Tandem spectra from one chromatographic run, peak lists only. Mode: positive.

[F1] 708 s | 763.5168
x: [98.075, 101.071, 179.030, 389.251, 435.284, 438.293, 467.312, 467.809, 473.987, 474.316, 493.323, 525.361, 525.848, 554.368, 583.902, 612.410, 641.931, 699.482]
abundance: [51, 999, 38, 37, 66, 42, 53, 42, 43, 57, 62, 40, 40, 44, 41, 76, 50, 90]

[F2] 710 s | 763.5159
x: [101.071, 102.074, 157.106, 175.131, 226.955, 358.235, 409.264, 415.938, 438.284, 493.323, 496.331, 525.341, 551.369, 554.376, 583.389, 612.401, 641.439, 641.939]
abundance: [999, 73, 49, 40, 40, 43, 65, 43, 93, 99, 42, 41, 39, 43, 78, 44, 41, 69]

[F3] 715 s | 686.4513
x: [135.003, 179.034, 190.902, 226.951, 417.250, 423.257, 423.764, 452.289, 467.309, 481.314, 533.324, 539.354, 670.773, 671.116, 684.433, 686.449]
abundance: [36, 30, 26, 26, 31, 48, 49, 37, 27, 35, 25, 26, 44, 48, 25, 999]

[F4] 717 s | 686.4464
x: [135.003, 177.119, 452.285, 481.815, 533.324, 591.394, 649.421, 670.782, 671.108, 683.437, 686.448]
abundance: [31, 34, 28, 28, 32, 30, 27, 56, 26, 26, 999]

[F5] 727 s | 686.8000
x: [135.003, 409.270, 438.291, 683.433, 686.798]
abundance: [58, 106, 88, 84, 999]

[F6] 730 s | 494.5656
x: [90.977, 158.966, 381.801, 494.566]
abundance: [78, 144, 35, 999]

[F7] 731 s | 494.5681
x: [90.977, 158.964, 179.031, 207.025, 336.801, 494.566]
abundance: [83, 124, 43, 43, 46, 999]

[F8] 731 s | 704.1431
x: [184.983, 203.053, 337.106, 481.809, 510.332, 591.370, 690.463]
abundance: [452, 792, 484, 574, 441, 516, 999]

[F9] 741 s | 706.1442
x: [158.965, 203.051, 226.953, 337.105, 690.483, 706.145]
abundance: [70, 93, 76, 56, 64, 999]

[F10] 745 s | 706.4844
x: [203.052, 438.286, 706.481]
abundance: [94, 71, 999]

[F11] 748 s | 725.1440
x: [423.271, 452.283, 475.291, 539.352, 685.437, 686.461, 709.461, 709.814, 725.146]
abundance: [59, 67, 69, 52, 107, 60, 98, 102, 999]

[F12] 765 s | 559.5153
x: [179.032, 184.980, 559.516]
abundance: [52, 49, 999]

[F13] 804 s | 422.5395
x: [98.980, 131.003, 149.012, 167.024, 245.944, 252.914, 269.941, 308.932, 393.973]
abundance: [133, 894, 999, 720, 129, 141, 144, 178, 211]

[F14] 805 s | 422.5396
x: [131.002, 149.014, 167.023, 264.912, 351.953, 377.016, 393.968, 413.970]
abundance: [958, 999, 261, 112, 121, 143, 229, 156]

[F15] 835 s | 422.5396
x: [112.988, 131.003, 149.015, 167.022, 289.943]
abundance: [211, 999, 788, 431, 221]

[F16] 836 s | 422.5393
x: [131.002, 149.011, 167.017, 318.500, 327.505, 337.506, 376.517]
abundance: [999, 982, 638, 370, 336, 336, 582]

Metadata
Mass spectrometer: maXis
Sample: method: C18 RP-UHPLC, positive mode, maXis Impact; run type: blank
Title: GFOP - Food - Plate3 fermentedLQ
